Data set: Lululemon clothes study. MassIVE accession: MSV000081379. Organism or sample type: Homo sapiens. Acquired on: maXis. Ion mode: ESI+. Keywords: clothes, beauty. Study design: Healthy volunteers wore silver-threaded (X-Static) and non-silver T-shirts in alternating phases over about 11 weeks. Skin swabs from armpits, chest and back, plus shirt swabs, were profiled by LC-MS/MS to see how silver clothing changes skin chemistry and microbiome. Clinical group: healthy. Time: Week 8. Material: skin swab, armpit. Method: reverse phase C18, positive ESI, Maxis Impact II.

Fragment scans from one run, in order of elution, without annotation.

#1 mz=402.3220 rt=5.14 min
119.077(8)
123.118(10)
125.095(9)
130.047(7)
216.125(7)
227.108(8)
350.863(8)
383.316(12)
400.306(8)
402.322(100)

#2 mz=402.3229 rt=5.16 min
85.019(19)
85.032(15)
145.051(23)
230.143(17)
268.249(16)
311.163(17)
325.242(17)
365.122(17)
375.239(18)
402.325(100)

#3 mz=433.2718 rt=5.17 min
119.086(100)
133.066(92)
162.026(18)
237.221(36)
279.125(35)
297.132(24)
415.213(42)
417.248(19)
431.252(23)
433.266(40)

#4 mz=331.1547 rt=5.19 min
148.988(100)
149.076(11)
151.871(16)
167.002(17)
171.150(12)
183.155(15)
209.153(11)
223.089(12)
294.286(20)
331.155(44)

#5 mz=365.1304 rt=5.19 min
223.152(30)
228.166(31)
242.151(33)
275.154(94)
347.117(44)
347.126(37)
347.139(57)
348.128(37)
353.209(34)
365.129(100)

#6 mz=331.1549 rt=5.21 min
130.028(11)
130.051(14)
130.099(18)
148.989(100)
166.998(20)
185.082(12)
231.208(12)
248.069(12)
329.185(14)
331.155(30)

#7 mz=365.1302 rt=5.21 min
172.087(31)
239.133(32)
240.141(29)
257.143(81)
258.142(24)
275.151(100)
276.159(55)
336.166(29)
347.130(33)
349.275(25)

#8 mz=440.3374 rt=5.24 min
80.882(18)
93.070(17)
109.105(19)
122.081(20)
133.103(18)
134.042(17)
252.258(18)
307.212(22)
438.318(37)
440.337(100)

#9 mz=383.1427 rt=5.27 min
95.085(29)
123.116(29)
239.133(38)
240.137(31)
257.141(41)
275.155(47)
293.157(32)
323.220(70)
365.129(100)
383.140(85)

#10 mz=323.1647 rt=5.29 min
134.105(26)
139.083(21)
176.085(21)
213.047(23)
223.092(19)
234.151(22)
281.146(21)
287.196(19)
306.207(19)
323.165(100)

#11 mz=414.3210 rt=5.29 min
96.114(19)
99.047(15)
119.088(23)
124.089(20)
127.075(15)
155.110(15)
159.063(15)
163.120(16)
355.247(16)
414.316(100)

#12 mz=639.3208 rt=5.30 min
95.049(10)
148.987(40)
165.128(8)
209.112(7)
229.156(7)
331.154(100)
332.159(13)
333.156(8)
335.224(9)
637.318(11)

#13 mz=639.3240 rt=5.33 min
111.077(14)
148.987(32)
159.114(14)
166.996(15)
168.955(14)
232.142(14)
244.231(14)
331.155(100)
332.160(43)
637.322(18)

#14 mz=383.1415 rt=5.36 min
97.105(32)
165.103(32)
223.131(29)
257.140(70)
275.151(29)
290.209(37)
314.174(30)
347.125(32)
365.132(90)
383.142(100)

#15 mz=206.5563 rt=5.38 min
105.034(100)
106.038(43)
149.103(23)
153.083(27)
160.978(28)
160.996(29)
179.009(62)
195.054(31)
204.066(31)
205.015(22)

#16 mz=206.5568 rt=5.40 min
105.033(100)
106.022(19)
106.038(21)
108.105(16)
160.987(16)
161.013(14)
179.002(23)
184.004(14)
195.047(16)
197.010(23)

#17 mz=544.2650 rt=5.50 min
120.962(26)
207.998(100)
216.184(27)
227.123(28)
285.074(25)
337.272(72)
357.237(40)
361.275(34)
391.151(33)
544.265(93)

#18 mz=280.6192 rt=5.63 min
88.039(68)
154.971(68)
167.110(71)
179.103(71)
183.115(100)
183.142(74)
210.971(76)
237.108(92)
259.124(97)
265.140(68)

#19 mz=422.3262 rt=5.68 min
85.030(17)
110.071(11)
123.116(10)
125.097(11)
132.086(10)
137.129(10)
238.989(10)
389.166(11)
399.122(14)
422.329(100)

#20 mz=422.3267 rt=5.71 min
85.031(16)
137.132(14)
255.139(16)
263.066(15)
293.178(15)
371.238(14)
391.692(16)
405.169(20)
412.184(14)
422.328(100)

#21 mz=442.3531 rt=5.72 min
134.105(3)
144.102(4)
145.052(3)
167.141(3)
171.064(3)
263.234(3)
423.350(6)
424.247(3)
425.335(3)
442.353(100)

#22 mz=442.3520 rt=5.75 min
85.031(8)
94.879(9)
113.091(8)
133.092(8)
167.102(8)
205.161(9)
423.334(13)
426.144(12)
429.204(10)
442.355(100)

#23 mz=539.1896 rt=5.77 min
174.108(10)
189.105(10)
267.147(8)
389.266(8)
421.227(11)
458.202(9)
469.089(8)
533.352(9)
537.318(13)
539.189(100)

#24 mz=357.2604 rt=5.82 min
91.056(12)
101.093(15)
125.108(11)
193.119(10)
199.098(12)
233.229(13)
265.140(11)
318.178(14)
355.160(12)
357.260(100)

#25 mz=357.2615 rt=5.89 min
97.105(14)
99.081(15)
109.063(16)
133.065(17)
211.182(16)
227.060(14)
277.217(15)
296.297(24)
297.307(14)
357.262(100)

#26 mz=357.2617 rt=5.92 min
133.103(14)
163.076(84)
207.098(18)
212.960(14)
213.181(15)
237.215(17)
255.010(15)
296.296(15)
335.184(20)
357.264(100)

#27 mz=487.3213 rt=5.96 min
110.068(23)
125.094(21)
162.020(28)
199.092(32)
291.264(29)
359.210(22)
367.266(24)
450.686(22)
485.242(21)
487.319(100)

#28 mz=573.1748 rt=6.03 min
162.024(13)
245.137(18)
267.170(14)
277.180(15)
293.221(13)
299.164(13)
313.203(13)
335.089(13)
416.243(13)
573.174(100)

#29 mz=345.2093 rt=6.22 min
118.079(25)
163.077(24)
204.091(27)
207.224(32)
215.104(28)
226.214(25)
232.056(34)
267.230(52)
343.167(26)
345.214(100)

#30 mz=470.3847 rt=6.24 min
111.119(16)
135.112(17)
195.142(16)
204.129(16)
295.254(16)
300.267(16)
310.141(19)
419.211(17)
451.370(22)
470.382(100)

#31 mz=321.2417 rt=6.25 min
109.101(26)
137.094(23)
175.109(19)
235.085(32)
238.071(27)
275.152(20)
277.233(23)
303.187(25)
319.227(32)
321.239(100)

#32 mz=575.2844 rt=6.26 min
147.113(7)
171.121(7)
262.126(8)
366.129(7)
375.143(10)
404.209(7)
405.266(6)
495.323(8)
495.351(9)
575.285(100)

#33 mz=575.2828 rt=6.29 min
189.168(8)
251.123(8)
261.118(8)
347.153(8)
449.285(8)
455.327(17)
495.396(12)
573.343(38)
573.403(12)
575.283(100)

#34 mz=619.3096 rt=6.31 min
174.138(4)
177.127(4)
239.111(4)
441.741(4)
499.360(19)
500.365(5)
583.309(4)
617.236(5)
617.368(4)
619.309(100)

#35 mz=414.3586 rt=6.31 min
85.028(13)
144.104(12)
151.091(10)
189.042(10)
207.187(10)
355.291(19)
378.409(11)
393.174(10)
395.264(11)
414.358(100)

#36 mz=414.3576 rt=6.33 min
85.027(23)
97.069(14)
124.090(13)
191.135(15)
217.125(14)
279.210(12)
303.187(12)
303.239(13)
411.161(12)
414.358(100)

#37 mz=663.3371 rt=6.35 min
83.082(6)
189.119(5)
309.135(4)
354.197(5)
499.389(5)
543.384(32)
544.385(14)
545.394(5)
561.327(4)
663.336(100)

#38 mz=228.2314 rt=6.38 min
96.093(12)
151.113(15)
167.140(16)
168.097(21)
177.093(12)
181.120(18)
181.855(20)
186.978(12)
209.192(16)
228.230(100)

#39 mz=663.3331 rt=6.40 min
361.202(12)
365.233(17)
377.192(12)
437.351(12)
543.387(19)
601.411(12)
632.337(11)
656.674(12)
661.426(14)
663.331(100)

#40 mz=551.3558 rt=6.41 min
107.049(20)
127.109(19)
206.062(23)
211.083(23)
327.845(22)
380.328(20)
473.344(40)
549.349(44)
549.537(21)
551.355(100)

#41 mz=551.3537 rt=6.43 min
123.120(10)
181.115(12)
215.060(10)
242.151(12)
379.253(10)
531.393(10)
549.311(13)
549.345(19)
549.383(17)
551.355(100)

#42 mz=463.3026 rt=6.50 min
193.091(14)
228.912(17)
262.142(16)
265.133(16)
287.051(16)
299.178(14)
424.270(15)
453.758(14)
457.314(17)
463.302(100)

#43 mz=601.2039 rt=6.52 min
95.045(17)
128.072(18)
133.087(19)
233.078(34)
267.153(18)
381.092(54)
415.258(23)
479.169(23)
585.845(17)
601.205(100)

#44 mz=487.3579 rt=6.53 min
123.073(15)
166.091(16)
175.108(19)
213.116(14)
319.052(15)
376.187(15)
467.399(14)
470.356(16)
485.345(17)
487.357(100)

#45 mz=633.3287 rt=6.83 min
177.064(9)
267.153(9)
313.153(10)
337.115(8)
347.275(11)
358.075(8)
461.276(9)
501.396(8)
513.329(9)
633.327(100)

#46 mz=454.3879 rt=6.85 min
85.030(20)
133.085(12)
207.177(13)
209.054(12)
249.032(11)
275.283(14)
311.225(12)
311.274(14)
349.192(12)
454.387(100)

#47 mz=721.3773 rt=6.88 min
95.088(7)
109.101(6)
451.326(6)
578.370(7)
601.427(12)
620.455(6)
719.420(7)
719.460(8)
719.509(7)
721.378(100)

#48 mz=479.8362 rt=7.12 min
89.060(86)
99.117(46)
127.152(60)
133.087(73)
210.115(44)
373.213(78)
469.353(45)
471.326(89)
471.823(100)
479.838(72)

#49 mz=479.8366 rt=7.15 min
89.059(28)
108.075(30)
117.092(29)
133.084(70)
166.089(61)
276.169(41)
377.210(29)
423.773(29)
471.322(30)
479.837(100)

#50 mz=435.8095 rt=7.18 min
89.060(75)
108.084(49)
111.117(51)
133.084(82)
144.080(53)
153.166(56)
217.100(51)
232.132(49)
329.192(100)
399.318(72)

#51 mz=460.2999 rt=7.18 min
83.086(22)
187.089(22)
197.108(28)
289.171(23)
297.221(26)
351.698(24)
409.167(23)
449.310(33)
457.347(100)
458.354(52)

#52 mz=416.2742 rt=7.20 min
140.069(25)
187.076(23)
188.104(26)
189.039(32)
218.070(23)
241.160(29)
295.205(26)
414.270(23)
414.325(48)
416.276(100)

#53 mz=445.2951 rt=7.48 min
133.085(12)
179.105(8)
188.098(9)
293.725(7)
301.258(8)
329.185(7)
333.186(10)
434.295(7)
438.233(7)
445.294(100)

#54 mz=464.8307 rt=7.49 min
89.064(87)
167.106(64)
188.101(60)
239.145(62)
255.131(75)
377.221(75)
383.314(89)
384.304(100)
449.375(56)
459.288(58)

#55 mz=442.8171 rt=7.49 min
89.060(100)
124.083(47)
152.096(48)
232.126(51)
329.184(62)
329.692(56)
424.419(53)
425.466(51)
434.306(85)
441.229(62)

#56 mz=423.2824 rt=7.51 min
154.968(38)
177.160(39)
210.017(34)
289.167(33)
297.235(39)
326.314(46)
394.351(54)
405.355(66)
420.778(34)
423.279(100)

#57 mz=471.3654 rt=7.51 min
108.069(5)
158.975(5)
165.161(5)
217.153(6)
246.049(5)
269.296(5)
291.117(5)
394.051(5)
457.332(5)
471.366(100)

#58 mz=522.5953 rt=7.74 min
184.075(7)
210.078(7)
211.095(7)
237.163(10)
298.345(8)
299.257(7)
337.280(7)
425.407(7)
464.275(7)
522.596(100)

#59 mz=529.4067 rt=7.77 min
133.090(7)
155.068(7)
217.195(7)
237.074(7)
239.150(10)
361.332(8)
373.209(7)
449.387(27)
526.367(12)
529.409(100)

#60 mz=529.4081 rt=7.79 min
109.093(7)
133.083(7)
169.075(8)
177.054(8)
177.115(14)
197.226(8)
227.222(9)
363.178(8)
449.386(22)
529.411(100)

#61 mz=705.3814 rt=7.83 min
131.090(7)
184.073(7)
239.195(6)
447.178(7)
461.209(6)
510.430(6)
585.432(15)
586.449(7)
703.700(7)
705.382(100)

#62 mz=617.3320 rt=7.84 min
97.099(25)
184.885(24)
243.127(26)
265.117(22)
305.140(22)
355.196(22)
497.386(37)
519.722(27)
577.406(22)
617.333(100)

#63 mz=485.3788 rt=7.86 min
133.083(5)
166.071(7)
201.141(5)
231.018(7)
283.154(5)
341.165(7)
398.854(5)
405.371(5)
483.376(6)
485.380(100)

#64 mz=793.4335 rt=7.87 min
133.090(6)
227.126(6)
531.405(6)
547.375(5)
622.890(5)
673.481(12)
692.516(6)
693.497(7)
767.395(7)
793.439(100)

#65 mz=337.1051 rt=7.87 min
86.104(26)
158.973(12)
173.159(18)
193.995(26)
215.888(17)
288.832(14)
314.883(21)
321.316(14)
335.184(27)
337.107(100)

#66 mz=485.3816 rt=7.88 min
87.042(8)
111.115(9)
160.966(7)
163.057(11)
184.890(9)
190.161(8)
270.167(8)
445.810(8)
460.978(11)
485.383(100)

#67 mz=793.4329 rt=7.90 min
117.092(4)
173.149(3)
301.010(3)
497.376(3)
673.487(15)
674.477(5)
692.508(9)
713.541(6)
791.528(4)
793.436(100)

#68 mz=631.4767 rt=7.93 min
147.103(18)
165.059(19)
532.158(14)
537.430(14)
612.402(15)
617.472(14)
629.447(18)
629.497(18)
629.967(23)
631.475(100)

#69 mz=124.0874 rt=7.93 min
123.096(29)
124.087(100)

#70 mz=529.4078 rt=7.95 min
179.108(6)
189.163(7)
205.160(6)
301.217(7)
331.251(6)
384.340(6)
449.383(10)
469.366(6)
470.713(7)
529.407(100)

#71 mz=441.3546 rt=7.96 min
102.057(24)
119.083(18)
177.160(19)
183.147(18)
217.130(21)
343.301(22)
353.677(22)
438.505(30)
439.501(49)
441.351(100)

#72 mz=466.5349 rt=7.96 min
143.112(23)
161.137(18)
169.155(22)
178.113(18)
181.089(22)
243.221(17)
317.291(21)
437.236(43)
446.403(18)
466.533(100)

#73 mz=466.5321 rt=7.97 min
116.079(14)
147.134(11)
201.157(11)
215.177(9)
234.194(13)
259.228(11)
359.807(10)
383.289(11)
414.993(12)
466.532(100)

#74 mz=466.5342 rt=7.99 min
121.099(17)
178.160(15)
189.132(16)
221.195(25)
235.161(14)
256.233(14)
427.771(16)
451.381(14)
464.356(14)
466.533(100)

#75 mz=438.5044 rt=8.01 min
89.062(17)
115.064(17)
155.075(19)
195.121(45)
219.212(20)
249.088(16)
413.331(21)
420.381(19)
436.317(16)
438.501(100)

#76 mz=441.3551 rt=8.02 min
107.970(11)
195.031(11)
255.147(12)
270.304(15)
304.822(13)
324.995(13)
361.328(12)
438.499(29)
439.500(45)
441.355(100)

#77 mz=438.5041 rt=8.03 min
143.073(31)
195.122(24)
213.169(30)
226.940(28)
314.290(27)
332.702(24)
342.869(18)
419.399(24)
420.435(21)
438.501(100)

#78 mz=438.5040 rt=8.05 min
149.100(11)
151.086(10)
173.130(12)
193.135(11)
242.284(10)
244.213(5)
417.422(6)
419.374(8)
422.925(10)
438.500(100)

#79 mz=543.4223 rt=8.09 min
257.037(23)
268.124(22)
298.272(26)
510.369(25)
520.983(18)
524.776(18)
526.365(20)
526.438(17)
527.385(20)
543.422(100)

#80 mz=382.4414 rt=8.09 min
101.071(100)
146.148(21)
158.988(65)
256.156(83)
303.083(83)
305.285(65)
365.229(62)

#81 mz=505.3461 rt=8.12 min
101.079(23)
147.112(18)
173.156(23)
183.168(18)
235.200(19)
261.123(21)
444.325(18)
493.805(19)
499.294(22)
505.348(100)

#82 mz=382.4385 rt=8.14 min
90.057(27)
145.098(27)
149.090(21)
159.121(26)
161.132(28)
171.134(23)
324.324(13)
335.103(15)
382.436(100)

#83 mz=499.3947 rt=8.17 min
175.131(20)
233.175(22)
254.944(21)
279.214(23)
318.950(24)
438.758(20)
495.562(23)
496.569(25)
497.113(21)
499.397(100)

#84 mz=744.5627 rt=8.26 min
115.113(6)
117.094(11)
145.124(9)
173.157(9)
175.139(6)
225.111(7)
233.173(9)
742.173(9)
742.982(6)
744.570(100)

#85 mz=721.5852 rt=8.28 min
75.068(15)
91.052(15)
145.122(100)
146.127(19)
184.893(15)
217.176(15)
253.182(16)
257.216(14)
523.802(15)
705.544(14)

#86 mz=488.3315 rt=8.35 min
221.136(29)
233.124(31)
234.114(23)
266.161(31)
332.999(23)
393.208(24)
416.755(25)
473.306(29)
486.346(25)
488.327(100)

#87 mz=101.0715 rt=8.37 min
100.073(13)
101.071(100)

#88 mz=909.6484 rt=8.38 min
112.054(34)
135.101(26)
177.120(28)
233.184(30)
269.026(26)
273.177(26)
403.256(27)
437.298(26)
670.485(26)
909.651(100)

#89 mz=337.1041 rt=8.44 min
121.104(15)
172.975(10)
209.083(13)
334.750(9)
337.106(100)

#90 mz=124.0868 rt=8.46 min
108.069(8)
124.086(100)

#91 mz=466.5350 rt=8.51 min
98.023(10)
175.136(8)
176.070(11)
177.115(16)
242.283(12)
247.019(8)
366.346(13)
378.057(10)
409.209(14)
466.535(100)

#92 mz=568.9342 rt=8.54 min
101.097(27)
115.111(100)
117.091(33)
173.154(97)
174.158(19)
175.132(64)
231.196(23)
283.283(19)
331.240(21)
407.322(21)

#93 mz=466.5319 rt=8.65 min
113.059(8)
129.090(8)
175.043(9)
195.161(9)
242.281(5)
347.101(8)
433.297(7)
462.470(5)
464.511(5)
466.533(100)

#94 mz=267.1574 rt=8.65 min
133.101(27)
249.149(20)
265.136(28)
267.156(100)

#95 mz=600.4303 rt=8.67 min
81.032(30)
115.067(27)
115.112(37)
117.091(39)
173.152(100)
175.132(32)
243.179(36)
250.209(25)
308.264(26)
309.224(28)

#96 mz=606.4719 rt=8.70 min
95.090(23)
101.097(23)
115.111(73)
117.092(29)
173.153(100)
214.151(28)
231.166(28)
231.193(42)
272.203(31)
371.241(24)

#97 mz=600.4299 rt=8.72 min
115.111(100)
117.091(56)
173.153(46)
174.158(32)
233.179(38)
250.206(29)
289.239(28)
291.215(46)
387.272(32)
429.281(26)

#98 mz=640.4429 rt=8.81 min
101.097(9)
115.090(10)
115.111(11)
117.089(14)
173.151(30)
231.105(9)
301.229(9)
445.314(12)
637.983(19)
640.444(100)

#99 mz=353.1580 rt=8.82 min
125.128(14)
164.152(19)
175.130(24)
176.842(12)
231.208(22)
283.711(22)
335.224(19)
351.178(29)
351.218(35)
353.156(100)

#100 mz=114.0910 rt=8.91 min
114.091(100)
114.154(5)

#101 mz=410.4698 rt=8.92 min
109.097(28)
173.183(28)
174.159(25)
195.092(21)
195.117(26)
270.320(20)
311.260(23)
390.942(22)
391.348(24)
410.469(100)

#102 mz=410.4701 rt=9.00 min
115.112(17)
162.907(12)
177.144(11)
186.219(14)
267.115(13)
337.942(15)
360.776(12)
374.032(12)
406.293(16)
410.472(100)

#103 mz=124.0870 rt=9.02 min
123.092(12)
123.908(5)
123.937(7)
124.037(13)
124.087(100)

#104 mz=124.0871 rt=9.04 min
123.092(22)
123.113(6)
124.036(7)
124.086(100)
124.141(2)
124.165(3)

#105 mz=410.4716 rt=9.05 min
90.976(18)
111.044(20)
142.942(14)
186.211(20)
190.906(21)
226.035(13)
255.994(15)
261.166(33)
393.272(20)
410.473(100)

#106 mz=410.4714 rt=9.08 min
97.103(18)
187.226(13)
284.294(15)
317.074(14)
393.281(17)
394.356(15)
406.875(10)
410.470(100)

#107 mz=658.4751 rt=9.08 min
101.097(35)
117.091(100)
173.158(30)
175.131(54)
185.136(30)
233.175(57)
273.163(27)
321.187(27)
447.293(27)
656.476(43)

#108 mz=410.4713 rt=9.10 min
115.114(12)
173.162(12)
175.138(12)
232.199(11)
265.023(9)
365.283(8)
408.194(8)
408.395(14)
410.470(100)

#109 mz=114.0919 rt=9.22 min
111.019(38)
114.092(100)

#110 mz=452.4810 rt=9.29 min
220.184(13)
256.256(14)
289.157(19)
337.331(18)
384.937(16)
448.269(8)
450.468(13)
452.486(100)

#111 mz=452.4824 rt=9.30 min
124.090(16)
184.886(13)
200.173(13)
256.259(9)
283.114(10)
284.294(10)
298.806(10)
336.184(11)
428.992(9)
452.485(100)

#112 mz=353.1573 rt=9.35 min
81.071(31)
115.116(23)
163.151(23)
169.124(25)
231.175(20)
291.115(24)
319.235(16)
333.162(24)
351.212(21)
353.155(100)

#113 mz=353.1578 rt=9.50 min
129.959(17)
134.997(28)
183.995(22)
221.110(25)
296.951(33)
351.049(27)
351.180(26)
351.193(22)
351.210(28)
353.159(100)

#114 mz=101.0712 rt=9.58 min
101.035(23)
101.072(100)

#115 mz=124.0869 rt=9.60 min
122.945(2)
123.093(17)
123.926(4)
124.039(7)
124.087(100)
124.121(5)
124.161(2)

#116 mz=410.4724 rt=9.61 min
90.982(16)
109.063(20)
173.151(21)
189.204(16)
267.164(11)
277.104(17)
364.873(18)
375.166(14)
391.230(21)
410.473(100)

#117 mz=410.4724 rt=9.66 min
116.114(18)
127.114(16)
233.174(16)
283.208(14)
351.213(10)
355.045(13)
391.332(11)
410.473(100)

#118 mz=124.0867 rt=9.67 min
123.092(20)
123.930(4)
123.961(5)
124.030(7)
124.053(6)
124.087(100)
124.121(7)
